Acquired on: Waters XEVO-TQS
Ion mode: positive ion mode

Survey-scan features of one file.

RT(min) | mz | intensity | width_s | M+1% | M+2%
11.23 | 539.854 | 8.7e6 | 47 | - | -
11.23 | 628.443 | 8.4e6 | 92 | - | -
11.23 | 628.187 | 8.2e6 | 38 | - | -
11.34 | 562.642 | 8.4e6 | 19 | - | -
11.34 | 460.608 | 7.8e6 | 66 | - | -
11.39 | 622.682 | 1.0e7 | 120 | - | -
11.39 | 584.789 | 9.0e6 | 95 | - | -
11.39 | 518.666 | 7.6e6 | 32 | - | -
11.44 | 540.622 | 1.1e7 | 70 | - | -
11.44 | 334.820 | 9.6e6 | 104 | - | -
11.44 | 305.692 | 8.2e6 | 32 | - | -
11.50 | 496.454 | 9.5e6 | 54 | - | -
11.50 | 753.770 | 7.8e6 | 47 | - | -
11.50 | 606.104 | 7.7e6 | 35 | - | -
11.55 | 606.232 | 1.1e7 | 171 | - | -
11.55 | 528.140 | 9.0e6 | 63 | - | -
11.55 | 430.137 | 8.4e6 | 25 | - | -
11.55 | 628.891 | 6.9e6 | 22 | - | -
11.60 | 606.168 | 9.5e6 | 16 | - | -
11.60 | 488.005 | 7.6e6 | 13 | - | -
11.60 | 496.134 | 7.6e6 | 47 | - | -
11.60 | 628.699 | 7.4e6 | 44 | - | -
11.65 | 562.065 | 9.6e6 | 108 | - | -
11.71 | 562.129 | 9.6e6 | 117 | - | -
11.76 | 666.720 | 7.7e6 | 63 | - | -
11.81 | 711.142 | 1.2e7 | 177 | - | -
11.81 | 496.390 | 9.7e6 | 89 | - | -
11.81 | 585.045 | 7.8e6 | 22 | - | -
11.81 | 540.814 | 7.7e6 | 22 | - | -
11.86 | 539.918 | 8.1e6 | 22 | - | -
11.86 | 533.645 | 7.5e6 | 22 | - | -
11.92 | 584.021 | 9.0e6 | 111 | - | -
11.92 | 473.858 | 8.0e6 | 60 | - | -
11.92 | 628.571 | 7.7e6 | 28 | - | -
11.92 | 408.181 | 7.3e6 | 41 | - | -
11.97 | 518.282 | 1.1e7 | 171 | - | -
11.97 | 570.451 | 7.8e6 | 16 | - | -
11.97 | 528.076 | 7.2e6 | 25 | - | -
12.02 | 583.957 | 8.4e6 | 28 | - | -
12.02 | 562.001 | 8.2e6 | 25 | - | -
12.02 | 570.195 | 7.8e6 | 57 | - | -
12.08 | 628.315 | 9.8e6 | 66 | - | -
12.08 | 628.379 | 9.3e6 | 180 | - | -
12.08 | 628.507 | 8.3e6 | 57 | - | -
12.08 | 628.635 | 8.3e6 | 60 | - | -
12.08 | 797.935 | 7.8e6 | 35 | - | -
12.13 | 305.692 | 9.2e6 | 28 | - | -
12.18 | 665.696 | 8.7e6 | 104 | - | -
12.18 | 388.592 | 7.6e6 | 13 | - | -
12.23 | 489.669 | 9.2e6 | 19 | - | -
12.23 | 754.474 | 7.8e6 | 13 | - | -
12.29 | 496.070 | 7.9e6 | 47 | - | -
12.29 | 239.754 | 7.5e6 | 57 | - | -
12.34 | 570.323 | 9.3e6 | 47 | - | -
12.39 | 540.942 | 7.7e6 | 22 | - | -
12.44 | 666.656 | 8.8e6 | 66 | - | -
12.44 | 430.137 | 8.4e6 | 19 | - | -
12.44 | 683.938 | 7.5e6 | 35 | - | -
12.44 | 539.854 | 7.2e6 | 44 | - | -
12.44 | 687.011 | 7.0e6 | 35 | - | -
12.50 | 584.917 | 9.7e6 | 16 | - | -
12.50 | 528.652 | 8.7e6 | 66 | - | -
12.50 | 539.982 | 8.0e6 | 19 | - | -
12.50 | 240.586 | 7.8e6 | 28 | - | -
12.55 | 606.168 | 1.0e7 | 89 | - | -
12.55 | 539.918 | 8.8e6 | 28 | - | -
12.55 | 797.871 | 8.5e6 | 38 | - | -
12.60 | 628.251 | 7.8e6 | 22 | - | -
12.66 | 562.001 | 9.3e6 | 35 | - | -
12.71 | 180.599 | 1.1e7 | 127 | - | -
12.71 | 528.140 | 9.7e6 | 44 | - | -
12.71 | 628.699 | 7.8e6 | 25 | - | -
12.76 | 460.543 | 8.6e6 | 54 | - | -
12.76 | 446.525 | 8.4e6 | 25 | - | -
12.76 | 570.195 | 8.0e6 | 44 | - | -
12.76 | 496.454 | 7.8e6 | 38 | - | -
12.81 | 474.498 | 9.3e6 | 60 | - | -
12.87 | 140.329 | 1.1e7 | 117 | - | -
12.87 | 562.578 | 9.2e6 | 35 | - | -
12.87 | 460.608 | 8.0e6 | 41 | - | -
12.87 | 753.770 | 7.1e6 | 22 | - | -
12.92 | 181.303 | 1.1e7 | 136 | - | -
12.92 | 430.329 | 9.0e6 | 155 | - | -
12.92 | 517.962 | 7.8e6 | 44 | - | -
12.92 | 711.334 | 7.0e6 | 47 | - | -
12.97 | 540.814 | 8.4e6 | 41 | - | -
12.97 | 139.497 | 8.1e6 | 28 | - | -
13.02 | 622.682 | 8.5e6 | 28 | - | -
13.02 | 570.259 | 8.2e6 | 82 | - | -
13.02 | 516.682 | 8.0e6 | 25 | - | -
13.08 | 534.669 | 7.9e6 | 44 | - | -
13.13 | 496.390 | 1.1e7 | 73 | - | -
13.13 | 518.090 | 9.5e6 | 60 | - | -
13.18 | 518.154 | 1.0e7 | 193 | - | -
13.18 | 628.635 | 9.3e6 | 54 | - | -
13.18 | 473.986 | 9.2e6 | 79 | - | -
13.18 | 578.708 | 7.0e6 | 16 | - | -
13.24 | 797.999 | 9.7e6 | 101 | - | -
13.24 | 445.757 | 9.0e6 | 28 | - | -
13.29 | 528.204 | 9.5e6 | 180 | - | -
13.29 | 606.616 | 7.6e6 | 38 | - | -
13.29 | 517.834 | 7.5e6 | 22 | - | -
13.34 | 584.021 | 1.3e7 | 76 | - | -
13.34 | 583.957 | 9.8e6 | 57 | - | -
13.34 | 666.720 | 7.6e6 | 16 | - | -
13.39 | 584.789 | 8.8e6 | 38 | - | -
13.39 | 326.626 | 8.5e6 | 22 | - | -
13.39 | 540.686 | 8.2e6 | 73 | - | -
13.39 | 628.571 | 7.7e6 | 44 | - | -
13.39 | 606.552 | 7.5e6 | 47 | - | -
13.39 | 628.251 | 7.5e6 | 32 | - | -
13.45 | 446.525 | 9.1e6 | 41 | - | -
13.45 | 496.070 | 8.3e6 | 35 | - | -
13.50 | 711.334 | 9.4e6 | 25 | - | -
13.50 | 570.579 | 8.0e6 | 66 | - | -
13.50 | 528.012 | 7.4e6 | 51 | - | -
13.55 | 584.981 | 7.9e6 | 35 | - | -
13.71 | 753.834 | 9.5e6 | 82 | - | -
13.71 | 798.575 | 9.0e6 | 28 | - | -
13.76 | 665.696 | 1.0e7 | 32 | - | -
13.76 | 240.586 | 7.9e6 | 98 | - | -
13.82 | 528.524 | 1.0e7 | 247 | - | -
13.82 | 474.498 | 9.6e6 | 82 | - | -
13.82 | 488.069 | 9.4e6 | 35 | - | -
13.82 | 139.497 | 7.9e6 | 35 | - | -
13.87 | 797.935 | 8.0e6 | 35 | - | -
13.92 | 666.656 | 9.8e6 | 79 | - | -
13.92 | 474.562 | 9.1e6 | 41 | - | -
13.92 | 561.809 | 7.7e6 | 32 | - | -
13.97 | 606.488 | 1.0e7 | 149 | - | -
13.97 | 517.962 | 8.3e6 | 19 | - | -
14.03 | 540.622 | 8.9e6 | 22 | - | -
14.08 | 540.814 | 9.5e6 | 63 | - | -
14.08 | 539.790 | 8.2e6 | 19 | - | -
14.13 | 798.447 | 8.6e6 | 111 | - | -
14.13 | 518.602 | 7.4e6 | 22 | - | -
14.13 | 752.362 | 7.1e6 | 47 | - | -
14.29 | 473.922 | 8.3e6 | 44 | - | -
14.29 | 621.658 | 7.8e6 | 47 | - | -
14.34 | 326.626 | 1.0e7 | 19 | - | -
14.40 | 496.454 | 8.7e6 | 51 | - | -
14.45 | 584.917 | 8.0e6 | 19 | - | -
14.45 | 488.133 | 7.3e6 | 13 | - | -
14.50 | 753.834 | 8.5e6 | 25 | - | -
14.50 | 754.666 | 7.8e6 | 25 | - | -
14.66 | 628.123 | 9.2e6 | 32 | - | -
14.66 | 430.265 | 8.5e6 | 41 | - | -
14.66 | 496.198 | 8.4e6 | 32 | - | -
